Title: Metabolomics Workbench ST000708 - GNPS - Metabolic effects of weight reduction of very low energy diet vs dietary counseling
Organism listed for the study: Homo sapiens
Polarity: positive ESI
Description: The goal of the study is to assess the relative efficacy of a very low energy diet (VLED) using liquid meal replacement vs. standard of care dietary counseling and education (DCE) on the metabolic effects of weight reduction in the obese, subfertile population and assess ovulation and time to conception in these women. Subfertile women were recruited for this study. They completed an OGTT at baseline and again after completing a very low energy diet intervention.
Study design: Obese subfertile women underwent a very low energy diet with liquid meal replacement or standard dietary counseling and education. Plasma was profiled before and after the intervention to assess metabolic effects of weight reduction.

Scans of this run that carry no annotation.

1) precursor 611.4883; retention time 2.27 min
(295.1940 100)
(313.2094 3)
(355.2126 7)
(551.4320 63)
(569.4404 4)
(594.4200 2)

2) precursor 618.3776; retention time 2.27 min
(88.1131 20)
(263.1274 1)
(397.2046 1)
(433.2255 1)
(500.1536 4)
(557.1633 3)
(558.1499 3)
(558.1949 1)
(558.2299 1)
(558.4409 5)
(558.4654 1)
(559.1482 2)
(559.1743 14)
(618.3789 100)

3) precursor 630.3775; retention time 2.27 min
(83.0868 1)
(100.1139 6)
(117.0742 1)
(119.0845 5)
(133.0658 1)
(133.0829 1)
(235.1519 1)
(243.0995 1)
(263.1244 2)
(263.1453 1)
(307.1212 1)
(397.2058 3)
(411.1773 3)
(415.2513 2)
(417.2492 1)
(417.2647 1)
(518.2712 1)
(529.5798 1)
(531.2709 21)
(570.1782 1)
(613.4690 1)
(628.3738 1)
(630.3794 100)

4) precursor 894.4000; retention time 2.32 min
(521.1403 5)
(594.1696 11)
(638.1565 80)
(656.1681 4)
(894.3941 100)

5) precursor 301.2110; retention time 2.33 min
(132.9364 8)
(165.9836 2)
(180.9769 93)
(188.0044 7)
(188.9928 7)
(241.0313 22)
(241.0437 6)
(245.0557 6)
(283.1920 3)
(284.2666 9)
(301.2076 100)

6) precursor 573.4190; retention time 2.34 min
(256.9639 3)
(411.1795 4)
(453.1838 100)
(453.2338 4)
(471.1886 2)
(511.2094 3)
(513.1199 8)
(513.1576 2)
(513.2290 2)
(513.2571 5)
(513.2811 2)
(573.4208 18)

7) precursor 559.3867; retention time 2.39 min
(57.0738 7)
(71.0845 5)
(89.0614 4)
(133.0808 5)
(133.0925 2)
(151.0091 7)
(185.1904 3)
(195.0392 5)
(229.2228 7)
(301.0973 3)
(353.2147 4)
(433.1844 2)
(439.2081 13)
(455.1375 23)
(472.2921 14)
(521.2275 5)
(542.3478 13)
(542.3868 7)
(550.8502 3)
(550.8805 95)
(551.3765 2)
(559.3889 100)

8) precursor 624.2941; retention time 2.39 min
(88.1133 17)
(89.0179 1)
(221.0831 1)
(504.2922 1)
(520.1792 1)
(624.3019 100)

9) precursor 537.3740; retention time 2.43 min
(89.0589 3)
(117.0074 3)
(124.9963 4)
(133.0851 4)
(147.0186 12)
(175.0158 3)
(177.1126 3)
(213.0484 4)
(229.2179 4)
(241.0651 3)
(273.2412 5)
(281.0489 5)
(282.0504 7)
(321.0274 51)
(377.0923 100)
(415.0520 2)
(416.0377 4)
(433.1548 18)
(433.1834 4)
(450.2695 11)
(451.2003 7)
(452.1717 4)
(477.1452 4)
(477.2365 3)
(477.3006 7)
(479.2116 8)
(481.1076 3)
(481.1312 8)
(495.2200 5)
(504.1046 10)
(520.1331 3)
(520.3508 19)
(528.8620 69)
(529.3574 6)
(529.3745 4)
(537.3709 63)

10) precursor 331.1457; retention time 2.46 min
(91.0559 9)
(92.0588 8)
(98.9841 35)
(147.0796 5)
(149.0229 10)
(150.0289 9)
(150.9415 2)
(174.9908 12)
(176.9878 10)
(205.0984 14)
(206.0827 7)
(220.1240 100)
(221.0902 3)
(222.1421 3)
(223.1408 2)
(223.1549 3)
(225.0628 10)
(234.1349 3)
(235.1471 90)
(235.1714 5)
(236.1196 4)
(237.1631 5)
(251.1351 4)
(252.9968 14)
(254.9971 7)
(281.1082 4)
(313.1320 5)
(314.1411 15)
(331.1463 87)

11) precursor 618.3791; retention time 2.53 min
(88.1129 28)
(498.1701 3)
(499.1600 7)
(500.1438 6)
(531.2804 3)
(558.1591 3)
(558.1808 5)
(559.1680 49)
(601.4349 3)
(618.3757 100)

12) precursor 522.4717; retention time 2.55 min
(88.1142 59)
(147.0235 1)
(323.0289 13)
(379.0995 27)
(434.1487 6)
(435.1604 19)
(435.1783 7)
(505.2253 35)
(522.4749 100)

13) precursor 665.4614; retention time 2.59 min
(83.0871 4)
(100.1115 56)
(120.0541 8)
(219.1629 9)
(220.1843 9)
(317.1345 9)
(318.1471 13)
(318.1773 5)
(345.3070 8)
(393.1950 3)
(446.1580 100)
(447.1701 46)
(555.2473 28)
(555.2892 17)
(561.2353 7)
(581.2556 7)
(582.2582 4)
(605.1059 4)
(637.2955 15)
(637.3268 12)
(638.2966 23)
(638.3115 4)

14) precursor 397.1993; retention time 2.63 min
(69.0361 4)
(83.0494 4)
(107.0869 3)
(111.0411 3)
(119.0838 48)
(133.0623 1)
(133.0729 3)
(135.0768 11)
(207.0985 9)
(216.9502 5)
(256.9641 10)
(263.1301 43)
(397.1969 100)

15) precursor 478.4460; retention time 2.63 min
(88.1132 100)
(401.2498 13)
(461.3587 14)
(478.4474 62)

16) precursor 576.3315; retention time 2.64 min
(119.0851 32)
(133.0649 7)
(135.0809 3)
(157.1042 2)
(235.1493 6)
(237.1673 3)
(263.1291 13)
(307.1261 5)
(397.2032 15)
(411.1808 7)
(531.2753 100)
(576.3302 58)

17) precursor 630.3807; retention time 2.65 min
(100.1130 8)
(119.0857 10)
(133.0639 4)
(235.1448 1)
(243.0941 1)
(263.1269 4)
(307.1163 2)
(397.1974 5)
(411.1774 3)
(531.2734 48)
(630.3751 100)

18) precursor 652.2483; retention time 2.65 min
(635.2849 100)
(635.3263 11)
(637.3009 6)
(644.2965 6)

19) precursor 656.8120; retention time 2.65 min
(337.0204 5)
(525.1757 8)
(526.1861 3)
(527.1901 9)
(528.1846 2)
(581.2402 33)
(582.2443 8)
(583.2443 28)
(584.2479 10)
(584.2754 4)
(635.2520 3)
(637.3027 87)
(638.3054 10)
(639.3082 100)
(640.3106 40)
(648.2896 3)
(654.3310 12)
(656.8066 17)

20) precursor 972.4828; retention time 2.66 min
(525.1752 2)
(581.2395 17)
(637.3025 100)
(638.3044 12)
(654.3300 25)
(655.3329 3)
(972.4763 15)

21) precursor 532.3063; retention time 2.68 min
(91.0550 2)
(111.0464 2)
(117.0709 2)
(119.0856 100)
(120.0886 41)
(133.0643 21)
(134.0680 9)
(135.0813 3)
(235.1484 5)
(236.1499 4)
(238.1685 3)
(243.1035 3)
(244.1090 2)
(262.1122 4)
(263.1308 9)
(264.1311 11)
(307.1142 6)
(308.1211 4)
(397.2046 8)
(398.2045 14)
(411.1784 2)
(412.1851 14)

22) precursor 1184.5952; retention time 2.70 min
(119.0851 3)
(397.2007 6)
(411.1774 2)
(531.2723 100)
(548.3013 8)
(637.3058 11)
(654.3385 4)
(1184.5946 62)

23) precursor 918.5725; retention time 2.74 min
(282.2804 3)
(525.1823 4)
(581.2423 26)
(635.2777 2)
(637.3045 100)
(918.5743 77)

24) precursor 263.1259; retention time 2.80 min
(82.9979 92)
(98.9784 9)
(101.0084 82)
(101.9496 35)
(104.9939 48)
(111.0031 9)
(128.9494 15)
(142.9731 16)
(143.0206 42)
(143.0512 64)
(143.0581 57)
(162.0067 36)
(180.0785 24)
(180.9740 18)
(203.0662 19)
(203.0807 9)
(203.1208 100)
(203.1326 19)
(204.9744 25)

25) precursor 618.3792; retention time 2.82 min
(88.1125 40)
(531.2795 3)
(559.1691 4)
(618.3781 100)

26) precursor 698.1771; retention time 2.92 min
(521.1360 13)
(594.1710 20)
(636.1290 2)
(638.1576 100)
(656.1700 6)
(698.1779 50)

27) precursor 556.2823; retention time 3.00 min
(107.0485 2)
(159.0797 20)
(175.0137 4)
(207.0306 5)
(208.0326 2)
(209.0286 4)
(223.0645 9)
(224.0623 3)
(225.0601 9)
(231.0785 5)
(253.1204 4)
(266.9983 8)
(268.0014 4)
(268.9965 10)
(281.0507 8)
(282.0504 3)
(283.0504 9)
(297.0887 2)
(299.0815 3)
(355.0717 13)
(356.0753 9)
(357.0699 35)
(371.1041 18)
(371.2250 5)
(372.1015 11)
(373.1004 50)
(447.1157 4)
(483.1931 11)
(505.0902 3)
(521.1351 3)
(539.1470 9)
(539.2551 100)

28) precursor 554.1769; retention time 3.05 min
(73.0484 2)
(207.0317 11)
(223.0629 25)
(266.9987 21)
(281.0518 23)
(297.0819 6)
(341.0177 4)
(355.0700 75)
(371.1015 100)
(420.1837 4)
(445.1212 2)
(519.1386 5)
(537.1480 8)
(554.1766 25)

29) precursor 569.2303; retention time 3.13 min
(329.2302 2)
(347.2248 3)
(405.2753 7)
(465.2235 5)
(465.2506 21)
(483.2873 1)
(487.2305 1)
(487.2400 6)
(507.2408 5)
(509.2311 1)
(509.2534 5)
(569.2327 100)

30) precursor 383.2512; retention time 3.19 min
(323.2251 100)
(341.2331 2)
(383.2544 42)

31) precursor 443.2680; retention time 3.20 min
(309.2108 33)
(323.2250 100)
(383.2466 29)
(443.2671 34)

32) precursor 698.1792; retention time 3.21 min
(352.3057 3)
(353.2972 2)
(498.1545 2)
(521.1456 14)
(594.1642 15)
(638.1113 4)
(638.1555 100)
(656.1608 2)
(698.1750 51)

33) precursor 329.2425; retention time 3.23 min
(79.0548 1)
(80.9744 2)
(91.0567 1)
(98.9845 35)
(157.0951 1)
(174.9939 13)
(176.9883 6)
(251.0024 5)
(252.9967 12)
(312.3004 3)
(329.2426 100)

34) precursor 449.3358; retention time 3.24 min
(59.0637 37)
(104.9893 3)
(104.9964 17)
(307.2433 8)
(315.2130 11)
(329.2311 11)
(347.2500 3)
(367.2794 100)
(367.2940 36)
(389.2350 9)
(389.2616 95)
(449.3367 68)

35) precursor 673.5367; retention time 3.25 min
(329.2433 100)
(367.2810 16)
(389.2559 9)
(613.4733 4)
(613.5051 24)
(631.5058 3)
(673.5362 82)

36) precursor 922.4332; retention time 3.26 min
(521.1403 6)
(594.1685 10)
(638.1547 84)
(656.1623 5)
(922.4271 100)

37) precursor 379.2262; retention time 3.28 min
(88.1243 3)
(127.0807 11)
(196.9598 11)
(200.8913 3)
(214.9513 15)
(253.1779 7)
(258.9597 9)
(259.0329 6)
(319.1483 2)
(334.1776 2)
(336.1900 19)
(337.1786 4)
(338.1982 100)
(338.2363 11)
(361.3741 4)
(362.3387 4)

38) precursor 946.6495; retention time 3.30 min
(367.2874 6)
(602.3608 100)
(946.6365 6)

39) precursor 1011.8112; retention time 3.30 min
(951.7196 100)

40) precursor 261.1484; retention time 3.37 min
(54.9858 4)
(98.9747 100)
(99.9794 27)
(100.0331 4)
(116.9815 3)
(140.0029 20)
(140.0138 5)
(140.9632 8)
(141.0047 23)
(141.0405 11)
(157.0067 4)
(158.9194 4)
(158.9953 20)
(159.0322 24)
(160.0001 13)
(160.0357 27)
(177.0795 4)
(180.9794 3)
(187.1150 3)
(200.0585 14)
(200.9704 4)
(201.0122 9)
(201.0288 3)
(201.0614 17)
(201.0948 3)
(202.0630 2)
(215.1882 2)
(219.0690 2)
(219.1191 2)
(220.0624 3)
(226.1183 2)
(243.1107 3)
(244.1168 5)
(244.1418 4)
